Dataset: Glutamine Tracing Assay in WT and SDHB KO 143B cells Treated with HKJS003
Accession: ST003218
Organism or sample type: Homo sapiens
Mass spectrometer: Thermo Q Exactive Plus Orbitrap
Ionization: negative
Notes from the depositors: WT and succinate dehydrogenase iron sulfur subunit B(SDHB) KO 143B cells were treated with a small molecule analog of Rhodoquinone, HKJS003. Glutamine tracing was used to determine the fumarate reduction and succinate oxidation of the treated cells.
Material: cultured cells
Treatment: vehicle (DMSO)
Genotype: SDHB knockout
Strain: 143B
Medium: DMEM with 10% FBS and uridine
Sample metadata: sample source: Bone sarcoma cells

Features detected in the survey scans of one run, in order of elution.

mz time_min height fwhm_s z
108.032 5.27 6.7e4 35 -
131.043 5.27 6.0e4 6 -
200.094 5.29 2.6e5 26 -
119.060 5.29 2.3e5 46 -
146.045 5.29 1.8e5 16 -
158.035 5.29 1.6e5 7 -
197.083 5.29 1.2e5 19 -
252.100 5.29 1.1e5 4 -
144.110 5.29 8.4e4 105 -
180.077 5.29 8.1e4 43 -
226.083 5.29 8.0e4 19 -
188.939 5.29 7.9e4 14 -
194.939 5.29 7.5e4 27 -
244.120 5.29 7.4e4 4 -
149.082 5.29 7.2e4 9 -
212.057 5.29 7.1e4 13 -
141.030 5.29 6.8e4 7 -
96.044 5.29 6.5e4 10 -
137.071 5.29 6.1e4 19 -
168.049 5.29 5.9e4 32 -
93.044 5.29 5.8e4 20 -
231.088 5.29 5.6e4 4 -
112.998 5.29 5.4e4 17 -
227.068 5.29 5.3e4 13 -
271.131 5.29 5.2e4 4 -
164.065 5.29 5.1e4 10 -
103.039 5.32 1.7e5 45 -
89.032 5.32 1.5e5 17 -
83.032 5.32 6.2e4 6 -
141.066 5.32 5.5e4 7 -
304.053 5.34 1.0e5 20 -
198.954 5.34 5.6e4 24 -
190.050 5.36 7.4e4 14 -
155.045 5.36 5.9e4 20 -
157.076 5.36 5.3e4 11 -
219.077 5.39 2.4e5 19 -
313.931 5.39 8.9e4 20 -
97.003 5.39 8.1e4 22 -
231.100 5.39 6.3e4 14 -
113.060 5.39 6.0e4 24 -
209.949 5.39 5.2e4 9 -
215.064 5.41 2.4e5 16 -
283.164 5.41 2.0e5 16 -
170.079 5.41 1.2e5 19 -
276.044 5.41 8.8e4 16 -
168.041 5.41 7.1e4 14 -
206.046 5.41 7.0e4 37 -
187.073 5.41 6.6e4 22 -
323.157 5.41 6.3e4 9 -
190.062 5.44 7.7e4 7 -
189.041 5.44 6.8e4 11 -
137.046 5.44 6.5e4 14 -
109.003 5.44 6.2e4 9 -
152.001 5.44 6.1e4 16 -
93.045 5.44 5.7e4 13 -
284.161 5.46 6.6e4 14 -
145.086 5.46 6.2e4 11 -
122.071 5.48 8.6e4 26 -
170.046 5.48 7.0e4 17 -
130.094 5.48 6.9e4 13 -
142.050 5.48 5.5e4 39 -
94.992 5.48 5.4e4 7 -
217.073 5.51 6.6e4 13 -
126.055 5.51 6.4e4 36 -
135.011 5.51 6.0e4 22 -
178.902 5.51 5.8e4 7 -
160.070 5.51 5.4e4 10 -
246.076 5.55 1.4e5 13 -
107.037 5.55 1.4e5 13 -
185.046 5.55 8.9e4 26 -
287.090 5.55 8.4e4 18 -
309.072 5.55 7.1e4 19 -
169.086 5.55 5.8e4 62 -
189.041 5.55 5.6e4 9 -
268.058 5.55 5.4e4 13 -
185.111 5.55 5.2e4 9 -
180.989 5.58 5.1e4 16 -
223.097 5.58 6.3e4 17 -
287.126 5.60 9.3e4 16 -
261.995 5.60 5.5e4 13 -
206.083 5.60 5.3e4 16 -
156.030 5.63 3.8e5 16 -
129.031 5.63 2.7e5 16 -
217.083 5.63 2.0e5 23 -
196.023 5.63 1.4e5 13 -
134.053 5.63 1.3e5 6 -
117.020 5.63 1.1e5 6 -
235.953 5.63 1.1e5 13 -
381.133 5.63 7.3e4 11 -
190.009 5.63 6.1e4 11 -
159.102 5.63 5.8e4 20 -
200.173 5.63 5.8e4 7 -
213.149 5.63 5.7e4 32 -
219.026 5.65 3.0e5 17 -
308.015 5.65 2.2e5 19 -
223.090 5.65 1.8e5 17 -
131.044 5.65 1.5e5 17 -
150.016 5.65 1.5e5 17 -
291.088 5.65 1.4e5 13 -
285.074 5.65 1.3e5 13 -
173.118 5.65 7.7e4 55 -
169.123 5.65 6.5e4 17 -
198.954 5.65 5.4e4 6 -
302.001 5.65 8.4e4 19 -
176.056 5.67 1.8e5 16 -
132.041 5.70 1.9e5 14 -
130.091 5.70 1.7e5 13 -
213.012 5.70 1.2e5 19 -
126.904 5.70 1.1e5 16 -
137.966 5.70 7.1e4 23 -
130.134 5.70 6.9e4 27 -
267.074 5.70 6.6e4 16 -
235.134 5.70 5.4e4 4 -
124.039 5.72 6.2e4 22 -
99.044 5.72 6.0e4 6 -
78.958 5.72 5.9e4 27 -
130.091 5.75 1.8e5 9 -
174.040 5.75 1.5e5 11 -
301.121 5.75 9.5e4 10 -
130.076 5.75 6.1e4 7 -
305.082 5.75 1.6e5 11 -
299.068 5.75 6.5e4 11 -
139.050 5.77 2.4e5 30 -
115.014 5.77 2.1e5 10 -
130.050 5.77 1.8e5 16 -
130.082 5.77 1.5e5 9 -
155.035 5.77 1.5e5 10 -
143.035 5.77 1.1e5 6 -
128.071 5.77 1.0e5 45 -
158.054 5.77 9.4e4 30 -
207.012 5.77 8.8e4 23 -
172.051 5.77 8.6e4 10 -
257.116 5.77 8.3e4 3 -
149.035 5.77 7.9e4 33 -
92.032 5.77 7.4e4 10 -
117.045 5.77 7.3e4 9 -
72.992 5.77 7.2e4 7 -
215.093 5.77 6.7e4 13 -
144.019 5.77 6.3e4 6 -
235.073 5.77 6.2e4 9 -
206.163 5.77 6.1e4 19 -
208.934 5.77 5.9e4 20 -
221.068 5.77 5.9e4 4 -
219.088 5.77 5.9e4 11 -
238.085 5.77 5.8e4 6 -
227.068 5.77 5.7e4 6 -
176.065 5.77 5.5e4 7 -
283.068 5.77 5.5e4 13 -
226.085 5.77 5.3e4 7 -
271.095 5.77 5.3e4 7 -
231.088 5.77 5.2e4 4 -
239.069 5.77 5.1e4 13 -
253.121 5.77 5.1e4 7 -
94.003 5.79 2.4e5 9 -
117.020 5.79 2.1e5 6 -
203.057 5.79 1.1e5 9 -
170.046 5.79 8.8e4 9 -
123.030 5.79 8.3e4 7 -
97.003 5.79 7.7e4 9 -
201.089 5.79 7.3e4 49 -
118.004 5.79 7.0e4 9 -
217.073 5.79 7.0e4 7 -
199.133 5.79 6.9e4 130 -
185.046 5.79 6.6e4 6 -
360.121 5.79 6.4e4 11 1
112.003 5.79 6.2e4 9 -
190.062 5.79 6.2e4 7 -
207.088 5.79 5.9e4 9 -
96.044 5.79 5.3e4 20 -
149.082 5.79 5.2e4 6 -
322.009 5.82 3.7e5 14 -
100.039 5.82 2.4e5 26 -
188.036 5.82 1.5e5 17 -
149.040 5.82 1.3e5 14 -
140.071 5.82 8.1e4 42 -
150.001 5.82 6.9e4 51 -
319.077 5.84 2.9e5 14 1
233.021 5.84 1.8e5 20 -
374.116 5.84 1.3e5 11 -
116.049 5.84 9.0e4 14 -
294.001 5.84 6.3e4 13 -
193.079 5.84 6.1e4 9 -
173.056 5.87 8.6e4 22 -
324.005 5.87 5.9e4 10 -
377.048 5.87 5.1e4 10 -
429.155 5.87 1.2e5 10 1
241.038 5.87 6.1e4 14 -
116.034 5.89 3.7e5 6 -
187.072 5.89 1.9e5 17 -
192.033 5.89 1.8e5 17 -
117.019 5.89 1.4e5 7 -
150.043 5.89 1.4e5 13 -
130.093 5.89 6.8e4 16 -
96.044 5.89 5.4e4 7 -
288.060 5.89 5.8e4 14 -
206.083 5.91 8.2e4 9 -
265.057 5.92 1.2e5 15 1
176.002 5.94 1.6e5 13 -
113.060 5.96 6.8e4 14 -
198.954 5.96 5.8e4 16 -
